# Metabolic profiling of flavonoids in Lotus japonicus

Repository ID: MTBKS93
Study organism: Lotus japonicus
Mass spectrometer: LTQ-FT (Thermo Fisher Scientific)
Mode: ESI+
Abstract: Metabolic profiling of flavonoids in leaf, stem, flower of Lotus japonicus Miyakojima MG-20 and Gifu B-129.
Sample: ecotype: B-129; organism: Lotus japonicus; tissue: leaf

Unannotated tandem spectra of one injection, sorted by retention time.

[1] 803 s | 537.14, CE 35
477.09 100
347.01 37
387.00 23
478.05 21
388.87 15
518.97 10
286.91 10
349.08 8
287.12 8
461.04 6
348.03 6
479.10 6
387.98 5
405.10 5
372.85 4
326.96 4
388.33 4
343.87 4
520.12 3
406.06 3
362.02 3
280.99 3
445.16 3
210.06 3
492.91 3
280.86 2
277.04 2
326.73 2
491.18 2
389.88 2
344.11 2
469.94 2
474.89 2
387.60 2
493.09 2
518.04 2

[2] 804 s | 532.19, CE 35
364.69 100
306.84 70
382.95 55
174.88 32
324.74 21
496.57 20
322.73 18
383.83 17
496.29 17
382.56 15
286.80 14
254.95 13
513.05 11
365.70 11
210.93 11
460.62 11
322.38 10
446.45 10
471.04 10
324.32 9
469.04 8
512.75 8
514.23 8
513.98 8
468.83 8
307.73 8
268.95 7
497.61 7
460.21 7
314.69 7
468.58 6
270.99 6
384.89 6
289.00 6
494.89 5
498.27 5

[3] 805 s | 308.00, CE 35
279.91 100
243.96 88
265.86 63
201.86 33
245.00 30
208.99 16
280.84 13
207.97 11
266.88 9
174.88 9
179.96 8
237.89 5
216.04 4
234.05 3
202.90 3
245.99 3
290.73 3
105.99 3
222.91 2
288.82 2
281.82 2
289.94 2
175.91 2
209.90 2
291.66 2
285.03 2
210.88 1
263.83 1
260.91 1
262.87 1
233.54 1
271.13 1
220.85 1
176.91 1
239.91 1
270.05 1

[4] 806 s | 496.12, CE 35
322.02 100
366.99 85
192.95 20
323.06 11
367.95 11
175.90 4
406.96 3
157.97 3
349.04 2
406.77 2
348.80 2
304.05 1
305.02 1
176.17 1
193.87 1

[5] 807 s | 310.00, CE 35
281.90 100
245.95 79
267.86 58
244.01 35
203.90 29
244.99 19
282.93 18
280.93 15
246.90 14
201.96 13
209.01 10
176.91 8
174.84 6
268.87 6
210.01 6
208.02 5
266.90 5
247.97 4
202.90 4
210.99 3
279.96 3
179.94 3
204.99 3
204.79 3
291.91 3
265.86 3
239.78 3
180.86 2
224.85 2
240.03 2
181.95 2
290.85 2
271.23 2
175.78 2
224.68 2
234.94 2

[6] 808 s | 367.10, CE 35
192.92 100
173.94 30
348.98 29
157.99 24
204.95 24
348.70 20
175.83 18
293.01 13
193.83 12
348.10 11
304.82 11
347.90 10
277.00 8
156.02 8
330.86 7
202.97 6
312.79 6
344.45 6
184.90 6
236.99 6
174.89 5
337.04 5
203.98 5
292.02 5
115.91 5
155.77 5
293.94 5
331.97 4
320.69 4
320.00 4
270.99 4
357.50 4
278.22 4
175.17 4
246.85 4
205.91 4

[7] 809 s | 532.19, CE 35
364.78 100
382.88 94
306.83 62
174.92 25
471.00 24
254.91 21
496.67 20
383.97 19
468.88 19
460.55 17
322.78 16
384.94 16
324.73 15
496.34 15
512.92 11
286.82 9
495.92 9
496.09 8
211.02 8
442.96 8
460.90 8
314.86 7
346.94 6
513.95 6
446.54 6
446.33 6
484.67 6
228.95 5
322.24 5
365.56 5
314.45 5
365.85 5
307.72 5
514.82 5
255.92 4
456.68 4

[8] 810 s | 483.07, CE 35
334.93 100
335.91 6
273.96 5
466.00 5
348.91 3
441.89 3
320.97 3
272.90 2
237.97 1
440.94 1

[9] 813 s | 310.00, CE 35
281.89 100
267.91 76
245.96 67
243.99 39
203.91 24
245.03 21
246.92 20
280.88 14
282.89 11
176.90 11
201.89 10
209.00 10
268.86 9
266.88 9
208.82 8
207.90 7
174.83 7
211.01 5
210.00 5
202.94 5
179.99 4
224.91 3
239.82 3
209.83 3
175.73 3
290.90 3
204.87 3
181.96 3
279.82 3
241.78 3
291.88 3
217.90 3
224.73 3
283.87 2
265.91 2
300.70 2

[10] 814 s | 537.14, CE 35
477.06 100
347.01 45
387.00 29
478.09 22
349.04 15
388.85 14
519.02 9
287.01 7
479.02 6
347.97 6
326.99 6
387.96 6
461.02 4
387.61 4
493.14 3
519.93 3
367.04 3
516.77 3
520.18 3
446.97 2
463.09 2
445.05 2
447.17 2
520.98 2
490.73 2
491.77 2
448.00 2
281.10 2
405.07 2
404.09 2
519.58 2
287.96 2
506.88 2
389.56 2
390.01 2
288.14 2

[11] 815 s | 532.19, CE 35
364.73 100
306.81 81
383.01 40
496.60 31
174.91 28
322.79 24
254.83 19
254.99 18
324.53 17
324.84 16
383.98 14
382.55 12
210.92 12
286.73 11
365.76 10
307.82 10
286.91 9
460.64 9
314.60 9
334.95 8
496.00 8
385.01 8
468.86 8
254.59 8
446.35 8
512.85 7
382.28 6
304.73 6
228.82 6
456.70 5
478.61 5
514.35 5
478.81 5
418.65 5
268.75 5
495.59 5

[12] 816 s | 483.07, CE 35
334.92 100
335.91 5
274.00 4
465.97 3
441.83 3
272.93 2
349.00 2
320.90 2

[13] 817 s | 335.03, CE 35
272.85 100
316.88 22
273.87 9
260.92 8
246.91 7
274.94 6
274.74 5
317.88 4
324.97 3
270.09 3
172.87 2
261.45 2
315.03 2
254.86 2
219.04 2
325.67 2
260.01 1
325.44 1
316.01 1
184.98 1
259.55 1
244.77 1
290.37 1
290.72 1
210.91 1
248.00 1
288.80 1
271.96 1
326.31 1

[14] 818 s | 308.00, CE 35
279.92 100
243.99 99
265.91 60
201.83 31
245.00 26
208.96 12
174.91 11
280.92 11
266.85 7
207.96 5
237.85 5
174.00 4
216.00 4
203.08 4
245.89 3
203.23 2
289.09 2
287.49 2
180.01 2
275.45 2
289.97 2
288.90 2
297.49 2
210.03 2
222.91 2
222.73 2
175.98 2
232.51 2
288.43 2
202.83 2
220.91 2
260.98 2
289.86 1
247.04 1
234.12 1
281.84 1

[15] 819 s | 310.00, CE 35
281.87 100
246.00 57
267.86 57
243.95 30
203.92 20
244.92 19
246.99 16
280.93 16
201.85 13
176.94 11
208.96 10
282.96 9
266.87 8
268.86 8
174.94 5
210.96 5
202.96 5
207.95 5
209.95 5
224.88 3
248.00 3
239.88 3
290.91 2
180.05 2
291.91 2
175.96 2
204.98 2
181.96 2
105.92 2
217.91 2
299.91 2
215.96 1
179.74 1
276.24 1
291.62 1
235.09 1

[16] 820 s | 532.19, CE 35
364.69 100
306.77 63
175.00 26
254.96 24
496.38 24
496.70 18
324.68 17
322.74 17
382.69 16
382.96 16
324.90 14
365.56 12
324.35 12
365.77 10
383.91 10
460.50 10
210.93 8
496.01 8
338.86 8
314.37 7
286.75 7
460.81 6
446.67 6
288.80 6
382.20 6
314.54 6
286.99 6
497.59 6
346.58 6
324.02 5
514.96 5
314.72 5
384.94 5
228.87 5
290.70 5
334.87 5

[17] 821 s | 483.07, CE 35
334.93 100
335.99 8
273.96 6
441.90 6
466.05 5
440.88 2
272.83 2
442.86 1
238.00 1
349.05 1
459.47 1
334.04 1

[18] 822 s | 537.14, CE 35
477.02 100
349.05 49
347.07 43
387.05 36
478.08 21
389.04 11
287.01 9
388.79 9
461.12 7
327.04 7
479.03 7
463.08 7
518.90 6
388.08 6
348.05 6
391.10 6
519.86 5
520.95 5
493.06 5
387.79 4
448.74 3
309.04 3
446.94 3
404.93 3
448.00 3
445.01 2
295.05 2
488.89 2
479.44 2
280.94 2
449.68 2
389.90 2
459.08 2
280.74 2
430.88 2
503.20 2

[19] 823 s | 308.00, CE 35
279.91 100
243.96 84
265.85 55
201.87 30
245.03 24
208.94 18
174.94 13
207.96 11
280.93 10
237.91 6
266.87 6
245.97 6
216.01 5
222.98 4
281.91 4
179.91 4
267.86 3
220.76 3
290.79 3
232.91 2
202.94 2
209.88 2
175.87 2
177.03 2
173.95 2
240.03 2
246.91 2
233.48 2
233.91 2
291.15 2
210.96 2
234.97 2
203.77 1
144.89 1
194.80 1
300.39 1

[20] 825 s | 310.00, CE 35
281.91 100
246.00 69
267.91 63
244.01 35
203.92 20
245.01 20
246.93 16
201.88 14
282.87 11
280.82 11
208.91 10
268.86 10
280.99 9
290.85 9
176.86 9
266.87 7
207.96 6
291.88 6
209.88 4
179.86 4
174.93 4
239.86 4
210.92 4
265.91 3
235.13 3
224.96 3
181.96 3
215.99 3
202.73 3
202.90 2
204.90 2
175.89 2
241.70 2
217.91 2
248.09 2
218.09 1

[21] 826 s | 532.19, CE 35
364.67 100
306.88 80
174.91 37
496.29 19
496.64 18
254.88 18
324.74 17
322.64 15
255.11 15
210.96 14
495.96 14
322.90 13
460.46 12
382.49 11
460.67 10
307.82 9
286.95 9
382.85 8
383.83 7
286.69 7
365.36 6
347.04 6
446.27 6
314.21 6
304.81 6
268.87 5
365.58 5
446.63 5
513.03 5
365.82 5
228.95 5
288.71 5
270.90 5
314.45 5
314.72 5
315.01 4

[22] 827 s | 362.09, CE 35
136.01 100
136.96 7
345.06 2
320.88 2
214.92 1
147.99 1
343.87 1
342.96 1
298.91 1

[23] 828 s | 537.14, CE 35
477.03 100
347.04 47
349.09 44
387.01 37
478.08 18
479.09 9
518.97 8
287.08 7
461.13 7
463.13 7
348.04 7
391.04 6
520.00 5
389.05 5
446.91 4
327.05 4
520.97 4
388.04 3
518.54 3
519.68 3
462.73 3
447.83 3
493.14 3
417.98 3
280.90 2
444.89 2
329.15 2
431.09 2
389.77 2
489.11 2
405.06 2
459.17 2
432.03 2
448.96 2
272.99 2
270.78 2

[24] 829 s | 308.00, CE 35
279.90 100
243.95 89
265.90 67
201.90 31
245.00 27
280.91 13
174.94 11
208.97 11
207.96 7
266.84 7
246.00 5
260.91 4
237.78 4
222.97 4
202.88 3
179.98 3
215.96 3
289.83 3
290.85 2
288.85 2
210.00 2
202.65 2
210.96 2
291.17 2
180.23 2
261.87 2
282.36 2
176.90 2
267.82 1
173.90 1
214.94 1
289.14 1
194.74 1
105.81 1
166.91 1
269.96 1

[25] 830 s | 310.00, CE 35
281.91 100
267.83 57
245.99 56
243.92 24
203.93 18
245.04 15
246.99 14
280.91 13
209.00 12
201.92 12
282.90 9
207.99 6
268.87 5
210.99 5
266.90 5
202.88 5
176.83 5
239.87 4
290.85 4
177.08 4
210.03 4
179.92 4
245.46 3
224.92 3
247.97 3
175.77 3
240.08 2
291.85 2
175.90 2
174.90 2
241.87 2
216.04 2
217.92 2
279.90 2
293.05 2
204.93 1

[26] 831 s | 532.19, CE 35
364.56 100
306.90 91
364.85 83
174.91 32
496.68 25
322.65 18
324.51 17
496.38 17
255.10 16
210.89 15
324.89 15
254.84 14
324.73 14
496.06 13
228.95 13
432.89 13
324.28 12
382.47 10
460.53 10
414.88 10
270.90 10
286.96 9
365.96 9
495.59 9
382.71 9
400.06 9
325.19 8
268.77 8
314.46 7
286.70 6
314.73 6
383.86 6
306.18 6
446.86 6
365.60 6
307.64 6

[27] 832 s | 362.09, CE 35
135.92 100
136.94 8
343.95 2
344.96 2
342.94 1
272.93 1

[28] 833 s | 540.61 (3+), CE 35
736.35 100
736.72 84
737.16 33
349.05 29
509.54 21
491.38 15
737.73 10
387.00 8
525.79 8
366.13 7
525.99 7
679.78 5
497.70 5
391.01 5
680.22 5
495.04 5
349.94 4
463.13 4
463.36 4
453.38 3
421.95 3
520.86 3
474.98 3
503.87 3
481.91 3
583.60 3
498.10 3
519.79 3
367.05 2
521.21 2
466.04 2
497.91 2
680.85 2
525.31 2
728.79 2
423.00 2

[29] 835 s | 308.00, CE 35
243.91 100
279.92 80
265.82 62
201.92 34
244.93 26
280.94 14
209.04 13
174.85 11
208.00 8
266.78 5
179.96 5
288.98 3
245.83 3
222.87 3
202.91 3
237.94 2
289.96 2
290.95 2
215.86 2
176.96 2
261.10 2
144.90 2
210.09 2
105.96 2
175.77 1
298.59 1
290.77 1
210.95 1
289.63 1
165.86 1
251.13 1
239.96 1
248.01 1
194.60 1
281.65 1
263.06 1

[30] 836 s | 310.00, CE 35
281.92 100
245.91 59
267.85 49
243.95 26
244.95 22
203.89 20
282.95 14
246.89 14
280.99 13
201.86 10
209.13 8
202.94 6
176.91 6
268.91 6
266.79 5
210.97 5
208.09 4
210.00 4
224.78 4
239.84 4
268.64 4
290.83 4
291.02 4
207.89 4
174.88 3
292.05 3
180.02 3
265.80 2
280.00 2
300.12 2
293.11 2
269.83 2
241.93 2
292.87 2
211.25 2
204.97 2
